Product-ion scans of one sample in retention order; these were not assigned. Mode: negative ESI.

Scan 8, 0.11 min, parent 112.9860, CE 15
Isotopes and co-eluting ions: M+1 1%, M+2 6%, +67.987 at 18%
strong (>30%): 85.751

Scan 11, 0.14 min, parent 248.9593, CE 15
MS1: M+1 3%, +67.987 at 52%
strong (>30%): 56.811 136.928 147.889

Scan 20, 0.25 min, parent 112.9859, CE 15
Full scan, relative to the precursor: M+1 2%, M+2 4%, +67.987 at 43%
strong (>30%): 101.443 57.778 103.232 59.158 77.062

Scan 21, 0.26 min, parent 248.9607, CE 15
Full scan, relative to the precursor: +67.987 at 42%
strong (>30%): 160.921 135.913 211.879 151.851 174.922

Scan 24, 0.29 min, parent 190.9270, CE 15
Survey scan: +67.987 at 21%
strong (>30%): 72.535 102.949 176.892

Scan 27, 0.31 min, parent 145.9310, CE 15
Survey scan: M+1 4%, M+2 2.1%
strong (>30%): 84.894

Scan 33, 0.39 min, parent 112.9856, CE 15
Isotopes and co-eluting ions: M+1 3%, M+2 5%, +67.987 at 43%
strong (>30%): 60.940 63.172 93.627

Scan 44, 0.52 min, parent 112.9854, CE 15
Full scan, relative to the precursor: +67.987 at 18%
strong (>30%): 51.135 70.905 55.587

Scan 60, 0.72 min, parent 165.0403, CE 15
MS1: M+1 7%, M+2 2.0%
strong (>30%): 165.038 147.029 96.961 75.010 83.014
medium (5-30%): 124.009 85.028 72.931

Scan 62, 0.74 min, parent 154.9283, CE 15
strong (>30%): 96.960 96.968 110.044
medium (5-30%): 78.102 93.046

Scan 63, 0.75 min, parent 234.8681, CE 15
strong (>30%): 78.960 96.961 179.059 99.136 191.057 143.100 191.053 161.044 87.007
medium (5-30%): 167.018 176.901 198.898

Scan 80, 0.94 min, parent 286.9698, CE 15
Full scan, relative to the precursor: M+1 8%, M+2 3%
strong (>30%): 167.021 124.016
medium (5-30%): 96.021 96.962 168.024
weak (<5%): 69.008 111.007 125.018 97.005 123.028 135.028 210.779 98.009 201.920 167.878

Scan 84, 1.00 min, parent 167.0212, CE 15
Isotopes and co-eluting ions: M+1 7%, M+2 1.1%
strong (>30%): 97.023 167.023 123.005 96.022 97.005

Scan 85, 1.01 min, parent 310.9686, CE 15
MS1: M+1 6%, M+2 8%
strong (>30%): 111.009 191.020
medium (5-30%): 87.009 85.029 129.019 191.013 96.960 178.075
weak (<5%): 192.021 112.015 147.031 178.068 111.114 275.069 112.010 155.001 232.986 123.008 113.014 131.002 124.016 222.927 99.012

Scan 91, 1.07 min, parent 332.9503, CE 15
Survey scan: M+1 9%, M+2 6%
strong (>30%): 228.938 191.022 96.960 228.946 125.025 216.967 87.010 216.914 125.010
medium (5-30%): 214.928 286.805 169.008 252.945 152.917 156.958 158.934 184.952 234.880 154.027 129.018 154.063 332.951 67.018 150.953 218.945 278.755 159.897 168.889

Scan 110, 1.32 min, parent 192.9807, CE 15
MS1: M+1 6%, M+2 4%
strong (>30%): 192.984 137.021 143.991 153.062 85.041 79.957 93.976 57.033 169.220
medium (5-30%): 74.027 77.911 174.866 180.027

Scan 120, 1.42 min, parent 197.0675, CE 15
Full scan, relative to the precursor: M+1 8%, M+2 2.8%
strong (>30%): 140.048 152.895 124.010 131.013 136.909 151.897 107.098 78.960 85.029

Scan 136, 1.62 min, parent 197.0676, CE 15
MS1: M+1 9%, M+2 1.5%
strong (>30%): 154.050 197.066 111.047 181.031
medium (5-30%): 142.049 169.071 96.961

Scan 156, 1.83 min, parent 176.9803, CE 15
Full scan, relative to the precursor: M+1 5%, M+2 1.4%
strong (>30%): 147.029 146.027 152.016 147.035 164.032
medium (5-30%): 152.010 99.955 72.994 146.022 67.018 163.033

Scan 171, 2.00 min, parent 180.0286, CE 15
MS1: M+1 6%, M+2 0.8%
strong (>30%): 137.023
medium (5-30%): 180.029 121.031 109.029 138.019 166.007

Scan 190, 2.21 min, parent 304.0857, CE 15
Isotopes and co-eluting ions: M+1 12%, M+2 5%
strong (>30%): 304.087
medium (5-30%): 124.006 109.030 165.055 159.032 123.045 261.073 139.035 96.958 111.048 159.044 180.002 181.126 225.077 160.042
weak (<5%): 218.048 162.035 187.075 225.051 180.105 208.038 243.061 135.018 155.017 160.071 120.048 173.040 174.087

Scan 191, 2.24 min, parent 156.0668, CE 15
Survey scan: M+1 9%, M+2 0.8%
strong (>30%): 71.910

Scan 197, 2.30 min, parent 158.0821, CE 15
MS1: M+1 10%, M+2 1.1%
strong (>30%): 116.048

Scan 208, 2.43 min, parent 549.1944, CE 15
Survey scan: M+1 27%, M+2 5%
strong (>30%): 145.062 263.103
medium (5-30%): 127.051 549.194 264.107 146.065 109.041 128.036
weak (<5%): 245.092

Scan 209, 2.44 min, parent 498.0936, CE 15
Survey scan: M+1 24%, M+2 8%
strong (>30%): 212.002
medium (5-30%): 82.962 263.104 113.024 79.957 80.964 132.046 311.078
weak (<5%): 453.077 314.017 175.025 103.004 257.246 109.038 469.980 177.054 250.078 214.083 233.047 360.984 248.067 288.255 214.006 206.078 213.010 498.090 324.023 433.240

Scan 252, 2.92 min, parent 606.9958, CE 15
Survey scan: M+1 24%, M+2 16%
strong (>30%): 187.007
medium (5-30%): 107.050 397.004 396.993 188.010 189.003
weak (<5%): 79.958 108.055 398.005 80.966

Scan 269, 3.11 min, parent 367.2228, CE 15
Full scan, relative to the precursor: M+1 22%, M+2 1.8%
strong (>30%): 267.134 367.221
medium (5-30%): 138.032 99.008 268.138 139.043
weak (<5%): 225.122 288.127 122.041 151.038 269.138

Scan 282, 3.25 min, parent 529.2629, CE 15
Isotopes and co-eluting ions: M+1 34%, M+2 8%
strong (>30%): 285.108 296.034 484.113 452.121 286.076 286.112 529.263 271.056 310.118 419.067 439.014 429.027 334.007 482.239 113.029 92.021 216.117 180.909 269.174 403.147 139.939 483.252 225.090 229.122 270.108 327.815 372.252 464.124

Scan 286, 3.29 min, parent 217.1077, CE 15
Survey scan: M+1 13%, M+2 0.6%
strong (>30%): 129.093 217.111 202.026 154.950 131.051
medium (5-30%): 171.102 171.108 159.048 127.107 133.066 202.060 133.919 118.980 155.110 158.047 136.053 129.087 139.036

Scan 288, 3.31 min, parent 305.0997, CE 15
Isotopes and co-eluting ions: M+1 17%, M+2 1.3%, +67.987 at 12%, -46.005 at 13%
strong (>30%): 229.090 173.060 145.930 188.045 146.959 217.055 175.109 147.048 187.037 223.041 199.035 247.089 74.025 174.961 147.949 102.972 147.081 155.074 179.108 190.062

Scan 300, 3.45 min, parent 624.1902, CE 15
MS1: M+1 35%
strong (>30%): 272.130 428.211 479.765 281.109 283.025 130.967 534.677
medium (5-30%): 557.207 494.933 581.156 333.145 541.278 559.177 215.036 322.167 85.030 222.085 298.072 295.927 414.059 525.230 557.145 194.054 291.108 354.076 382.951 504.107 562.022

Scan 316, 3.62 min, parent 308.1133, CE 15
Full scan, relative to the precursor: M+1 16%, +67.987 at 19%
strong (>30%): 214.064 108.022 229.086 231.066 188.050 84.047
medium (5-30%): 201.092 230.088 193.050 213.053 134.958 183.839 215.066 245.081 227.036 149.061 216.041 108.141 136.897 148.060 136.074 167.051 183.083 81.033 123.045 89.923 203.072 227.130

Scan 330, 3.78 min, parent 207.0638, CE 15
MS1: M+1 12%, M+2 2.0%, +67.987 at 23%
strong (>30%): 123.211 179.020

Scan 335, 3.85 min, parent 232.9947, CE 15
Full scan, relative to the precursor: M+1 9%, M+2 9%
strong (>30%): 108.019 186.000 124.970 161.026 231.056 207.951 144.904 102.951 198.883 162.099
medium (5-30%): 175.041 146.940 152.009

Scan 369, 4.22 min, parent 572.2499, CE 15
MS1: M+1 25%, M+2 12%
strong (>30%): 572.251
medium (5-30%): 96.960
weak (<5%): 54.082 454.394 567.127 493.849 526.083 205.007 436.232 294.023 396.083 98.966 375.998 391.833 527.070 261.885 265.046 508.004 557.002 369.961 494.126 349.201 507.176 457.324 167.044 159.891 201.051 415.193

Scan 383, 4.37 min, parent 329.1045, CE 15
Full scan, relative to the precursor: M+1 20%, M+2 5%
strong (>30%): 172.087 159.040 172.053 125.026 99.007 177.129 287.850 196.905 152.895 291.121 260.016 263.090

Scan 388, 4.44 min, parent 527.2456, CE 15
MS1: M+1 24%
strong (>30%): 319.191 321.202 320.193
medium (5-30%): 321.214 272.124 322.243 425.232 503.810 265.140 484.228 322.215 144.065 245.896 362.116 471.183 227.963 332.037 242.244 322.207 271.098 313.202 484.334 167.916 227.931 333.207 392.187 484.260
weak (<5%): 347.071

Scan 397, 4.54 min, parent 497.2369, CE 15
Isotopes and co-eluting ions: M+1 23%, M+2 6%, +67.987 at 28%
strong (>30%): 321.207 322.209
medium (5-30%): 430.201 497.236 85.029 117.021 323.212
weak (<5%): 134.053 165.009 133.014 127.844 253.145 398.811 95.013 89.910 438.026 429.213 145.064 401.889 471.978 245.844 176.007 254.908 170.179 88.097 347.856 114.027 181.034

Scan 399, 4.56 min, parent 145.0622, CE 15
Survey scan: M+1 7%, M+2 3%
strong (>30%): 65.474 134.962

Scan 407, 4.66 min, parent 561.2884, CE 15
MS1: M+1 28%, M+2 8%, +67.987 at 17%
strong (>30%): 269.150 319.189
medium (5-30%): 127.052 270.153 207.150 145.062 561.284 495.220 251.139 271.156
weak (<5%): 320.191 113.024 128.056 146.064 128.035 85.031 140.109

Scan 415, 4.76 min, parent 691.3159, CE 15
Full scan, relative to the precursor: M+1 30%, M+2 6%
strong (>30%): 345.154
medium (5-30%): 346.158
weak (<5%): 347.162

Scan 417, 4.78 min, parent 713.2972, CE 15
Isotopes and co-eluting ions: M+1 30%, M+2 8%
strong (>30%): 345.155 713.297
medium (5-30%): 346.158 75.007
weak (<5%): 113.027 206.862 347.164 550.442 366.083

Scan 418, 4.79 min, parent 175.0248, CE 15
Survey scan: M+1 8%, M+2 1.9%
strong (>30%): 86.977 65.392 84.960 102.970

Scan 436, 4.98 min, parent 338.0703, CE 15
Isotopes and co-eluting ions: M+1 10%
strong (>30%): 258.113
medium (5-30%): 159.046 259.116 127.053 156.046 160.049 187.039 207.859 221.207 216.105 165.054 169.143 168.045
weak (<5%): 118.942 235.171 189.095 139.040 121.026 136.049 261.114 251.817 158.826 183.010 246.883 146.037 207.005 224.988 226.879

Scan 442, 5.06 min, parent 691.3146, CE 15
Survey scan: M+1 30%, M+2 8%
strong (>30%): 345.154
medium (5-30%): 346.159
weak (<5%): 347.158

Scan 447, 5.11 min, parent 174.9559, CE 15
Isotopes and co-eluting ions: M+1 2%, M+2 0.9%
strong (>30%): 158.039 62.986 130.962
medium (5-30%): 74.975

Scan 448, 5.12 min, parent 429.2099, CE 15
strong (>30%): 429.213 255.065 256.164
medium (5-30%): 175.024 225.054 323.067 195.058 147.046 213.089 143.180 188.080 361.142 187.073 257.081 191.239 345.153 253.185 263.126 209.165 262.910 271.093 133.014 220.144 235.135 294.161

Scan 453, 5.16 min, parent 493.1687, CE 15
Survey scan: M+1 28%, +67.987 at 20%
strong (>30%): 425.176 285.110 427.202 220.139 149.058 294.854
medium (5-30%): 126.091 370.159 304.714 429.213 195.803 338.023 378.894 413.160 447.070 84.919 222.894 86.940 227.884 264.134 219.141 317.159

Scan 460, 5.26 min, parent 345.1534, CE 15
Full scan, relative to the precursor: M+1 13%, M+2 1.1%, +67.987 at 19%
strong (>30%): 345.152 301.072 125.025 139.002 325.010 252.890
medium (5-30%): 198.028 301.065 130.037 129.019 112.014 302.075 126.030 201.020 85.030 104.908 220.145 116.009 136.012 112.986 71.012 216.974 250.084 283.093 214.066 258.847 193.052

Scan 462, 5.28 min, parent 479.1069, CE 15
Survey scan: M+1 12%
strong (>30%): 302.074 345.154 85.029
medium (5-30%): 215.034 257.082 303.075 301.072 301.064 479.111 287.049 389.758 214.060 176.829 113.024 215.064 244.066 175.041 242.063 199.070 247.783 258.082 243.054 251.011 243.060 81.035 381.094 151.001 159.808

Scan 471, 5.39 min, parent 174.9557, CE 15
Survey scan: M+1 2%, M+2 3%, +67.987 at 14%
strong (>30%): 161.023

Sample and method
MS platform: Waters SYNAPT G2-S
